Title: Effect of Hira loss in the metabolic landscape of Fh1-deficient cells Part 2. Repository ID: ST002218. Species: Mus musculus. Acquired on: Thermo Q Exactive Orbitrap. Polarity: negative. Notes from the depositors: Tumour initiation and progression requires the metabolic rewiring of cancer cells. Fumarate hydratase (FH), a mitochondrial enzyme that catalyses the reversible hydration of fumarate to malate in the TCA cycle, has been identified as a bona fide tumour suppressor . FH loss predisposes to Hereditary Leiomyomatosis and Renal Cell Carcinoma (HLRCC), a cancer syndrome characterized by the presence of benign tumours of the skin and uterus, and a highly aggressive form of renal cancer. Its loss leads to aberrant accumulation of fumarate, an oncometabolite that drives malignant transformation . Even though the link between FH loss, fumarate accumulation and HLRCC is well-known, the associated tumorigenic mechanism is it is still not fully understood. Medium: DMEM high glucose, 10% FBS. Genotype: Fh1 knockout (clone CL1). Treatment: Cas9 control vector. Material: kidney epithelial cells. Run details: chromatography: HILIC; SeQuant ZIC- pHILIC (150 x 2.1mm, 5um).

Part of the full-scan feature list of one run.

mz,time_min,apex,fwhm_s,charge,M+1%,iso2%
324.094,10.75,3.4e5,9,-,-,-
315.123,10.75,3.2e5,6,-,-,-
209.078,10.75,2.3e5,5,-,-,-
801.833,10.75,1.7e5,6,2,97,-
431.092,10.75,1.7e5,5,-,-,-
539.147,10.75,1.3e5,9,-,-,-
318.076,10.75,1.2e5,7,-,-,-
217.083,10.75,1.2e5,6,-,-,-
133.014,10.75,1.1e5,20,-,-,-
169.066,10.75,1.1e5,21,-,-,-
386.183,10.75,1.0e5,20,-,-,-
149.061,10.75,8.8e4,40,-,-,-
246.017,10.75,8.6e4,10,-,-,-
362.066,10.75,8.4e4,5,-,-,-
767.146,10.77,1.8e5,7,1,25,-
143.035,10.77,1.7e5,31,-,-,-
105.032,10.77,1.4e5,5,-,-,-
216.067,10.77,1.3e5,6,-,-,-
403.061,10.77,1.1e5,10,-,-,-
137.001,10.77,1.1e5,32,-,-,-
305.045,10.80,9.4e5,22,-,-,-
306.091,10.80,8.6e5,9,-,-,-
304.061,10.80,5.6e5,21,1,19,-
404.054,10.80,5.3e5,25,-,-,-
306.132,10.80,3.5e5,17,-,-,-
306.111,10.80,2.7e5,11,-,-,-
123.902,10.80,2.4e5,80,-,-,-
173.045,10.80,2.3e5,19,-,-,-
306.038,10.80,2.0e5,10,-,-,-
153.036,10.80,1.9e5,5,-,-,-
305.934,10.80,1.7e5,21,-,-,-
169.123,10.80,1.1e5,9,-,-,-
254.061,10.80,8.9e4,15,-,-,-
321.088,10.82,4.1e5,20,-,-,-
386.004,10.82,4.0e5,14,-,-,-
245.078,10.82,1.7e5,12,-,-,-
248.024,10.82,1.6e5,14,-,-,-
329.062,10.82,1.4e5,11,-,-,-
197.057,10.82,1.3e5,10,-,-,-
338.067,10.82,1.3e5,9,-,-,-
76.521,10.84,7.8e5,15,-,-,-
388.001,10.84,4.6e5,14,-,-,-
406.002,10.84,3.1e5,15,-,-,-
254.079,10.84,2.3e5,14,-,-,-
97.030,10.84,1.2e5,10,-,-,-
141.067,10.84,1.1e5,11,-,-,-
126.056,10.84,1.0e5,28,-,-,-
73.570,10.84,9.9e4,9,-,-,-
110.985,10.86,3.1e5,5,-,-,-
260.089,10.86,1.5e5,5,-,-,-
86.025,10.86,1.4e5,4,-,-,-
478.081,10.86,1.3e5,6,-,-,-
125.900,10.86,1.2e5,9,-,-,-
518.167,10.86,1.1e5,10,-,-,-
288.067,10.88,4.2e5,17,-,-,-
121.041,10.88,3.1e5,42,-,-,-
135.541,10.88,2.2e5,5,-,-,-
262.087,10.88,2.0e5,10,-,-,-
228.099,10.88,2.0e5,10,-,-,-
129.541,10.88,1.9e5,7,-,-,-
310.078,10.88,1.7e5,16,-,-,-
177.034,10.88,1.6e5,15,-,-,-
143.046,10.88,1.4e5,12,-,-,-
210.088,10.88,1.2e5,12,-,-,-
306.128,10.90,3.8e5,17,-,-,-
343.995,10.90,2.1e5,15,-,-,-
160.007,10.90,1.4e5,10,-,-,-
179.046,10.90,1.0e5,11,-,-,-
305.640,10.90,8.2e4,16,-,-,-
84.009,10.92,7.0e5,156,-,-,-
102.064,10.92,5.8e5,219,-,-,-
225.099,10.92,2.8e5,10,-,-,-
78.959,10.92,2.1e5,5,-,-,-
306.012,10.92,1.5e5,11,-,-,-
153.533,10.92,1.5e5,10,-,-,-
111.045,10.92,1.1e5,20,-,-,-
306.022,10.94,3.9e5,22,-,-,-
471.105,10.94,1.1e5,7,-,-,-
153.067,10.94,1.0e5,25,-,-,-
418.070,10.96,6.4e5,14,1,17,-
306.106,10.96,3.7e5,19,-,-,-
306.043,10.96,3.3e5,19,-,-,-
809.157,10.96,2.8e5,10,1,18,-
188.963,10.96,2.2e5,10,-,-,-
257.078,10.96,1.8e5,10,-,-,-
828.218,10.96,1.5e5,11,-,-,-
71.014,10.96,1.5e5,7,-,-,-
850.199,10.96,1.1e5,14,-,-,-
110.985,10.98,9.5e5,11,-,-,-
168.028,10.98,5.2e5,12,-,-,-
147.043,10.98,4.7e5,10,-,-,-
295.094,10.98,4.4e5,14,-,-,-
293.100,10.98,4.2e5,7,-,-,-
78.959,10.98,3.1e5,10,-,-,-
258.039,10.98,3.1e5,7,-,-,-
306.027,10.98,2.4e5,10,-,-,-
361.102,10.98,1.8e5,6,-,-,-
425.137,10.98,1.1e5,7,-,-,-
219.164,10.98,1.1e5,50,-,-,-
476.116,10.98,1.0e5,5,-,-,-
429.105,10.98,9.6e4,5,-,-,-
337.063,10.98,8.1e4,6,-,-,-
98.025,11.00,9.4e5,15,-,-,-
275.089,11.00,6.6e5,9,1,11,-
315.081,11.00,6.2e5,9,1,14,-
357.134,11.00,4.1e5,10,1,21,-
157.087,11.00,3.1e5,79,-,-,-
543.115,11.00,3.0e5,10,-,-,-
133.087,11.00,2.2e5,107,-,-,-
306.228,11.00,1.3e5,12,-,-,-
244.023,11.00,1.2e5,10,-,-,-
383.084,11.00,1.2e5,7,-,-,-
335.075,11.00,1.1e5,9,-,-,-
124.040,11.00,1.0e5,19,-,-,-
306.141,11.00,1.0e5,11,-,-,-
635.144,11.02,1.1e6,21,1,24,13
260.024,11.02,3.0e5,9,-,-,-
146.065,11.02,2.8e5,7,-,-,-
824.251,11.02,2.1e5,22,-,-,-
567.108,11.02,1.0e5,7,-,-,-
73.030,11.04,8.3e5,9,-,-,-
188.056,11.04,6.7e5,10,-,-,-
307.115,11.04,4.0e5,10,-,-,-
475.113,11.04,3.8e5,11,-,-,-
497.095,11.04,1.6e5,9,-,-,-
245.971,11.04,1.5e5,11,-,-,-
657.126,11.04,1.4e5,9,-,-,-
488.163,11.06,9.3e5,9,1,25,-
306.091,11.06,4.1e5,15,-,-,-
92.022,11.06,2.4e5,216,-,-,-
267.073,11.06,2.0e5,6,-,-,-
538.147,11.06,1.4e5,6,-,-,-
539.147,11.06,1.2e5,6,-,-,-
426.036,11.06,8.0e4,10,-,-,-
187.072,11.08,1.7e5,9,-,-,-
611.145,11.08,1.6e5,6,-,-,-
343.125,11.08,1.1e5,11,-,-,-
670.176,11.08,9.5e4,6,-,-,-
825.253,11.08,9.0e4,19,-,-,-
232.060,11.08,8.6e4,10,-,-,-
247.094,11.11,9.8e5,10,1,9,-
796.228,11.11,3.9e5,6,1,35,20
818.209,11.11,1.2e5,6,-,-,-
240.143,11.11,1.0e5,5,-,-,-
241.217,11.11,8.4e4,21,-,-,-
244.171,11.11,8.3e4,17,-,-,-
329.112,11.13,3.3e5,10,-,-,-
511.125,11.13,1.9e5,7,-,-,-
404.105,11.13,1.1e5,5,-,-,-
351.095,11.13,1.0e5,7,-,-,-
262.070,11.13,9.4e4,9,-,-,-
264.161,11.13,8.8e4,39,-,-,-
122.985,11.15,7.6e5,4,-,-,-
174.088,11.15,7.1e5,10,-,-,-
131.083,11.15,4.9e5,10,-,-,-
95.962,11.15,4.4e5,5,-,-,-
99.020,11.15,1.0e5,7,-,-,-
489.143,11.17,1.1e6,19,1,17,5
88.040,11.17,6.3e5,9,-,-,-
304.115,11.17,4.2e5,10,1,10,-
243.062,11.17,2.1e5,10,-,-,-
344.006,11.17,1.8e5,9,-,-,-
695.244,11.17,1.2e5,7,-,-,-
694.192,11.17,1.1e5,25,-,-,-
98.025,11.19,8.7e5,11,-,-,-
80.965,11.19,3.8e5,212,-,-,-
156.012,11.19,3.6e5,222,-,-,-
218.035,11.19,3.2e5,12,-,-,-
672.209,11.19,2.5e5,16,1,30,-
306.053,11.19,2.4e5,10,-,-,-
146.013,11.19,9.7e4,6,-,-,-
141.056,11.19,9.3e4,30,-,-,-
357.155,11.19,8.7e4,6,-,-,-
73.030,11.21,8.2e5,12,-,-,-
91.040,11.21,3.5e5,220,-,-,-
200.069,11.21,3.0e5,12,-,-,-
855.277,11.21,2.9e5,12,1,30,-
246.146,11.21,9.2e4,12,-,-,-
245.056,11.21,8.3e4,12,-,-,-
228.064,11.23,9.9e5,14,1,6,-
95.962,11.23,7.1e5,10,-,-,-
84.009,11.23,6.9e5,17,-,-,-
226.049,11.23,5.7e5,12,-,-,-
365.125,11.23,5.2e5,11,1,6,-
242.080,11.23,5.0e5,14,-,-,-
731.258,11.23,4.6e5,10,1,21,-
229.060,11.23,2.0e5,11,-,-,-
166.027,11.23,1.4e5,14,-,-,-
98.974,11.23,1.3e5,12,-,-,-
132.024,11.23,1.2e5,5,-,-,-
180.952,11.23,1.2e5,29,-,-,-
220.033,11.23,9.0e4,10,-,-,-
167.035,11.23,8.2e4,24,-,-,-
225.065,11.23,8.1e4,12,-,-,-
382.551,11.25,6.1e5,12,-,-,-
160.061,11.25,3.8e5,10,-,-,-
154.028,11.25,3.0e5,12,-,-,-
156.067,11.25,1.8e5,52,-,-,-
138.980,11.25,1.2e5,14,-,-,-
219.186,11.25,1.1e5,61,-,-,-
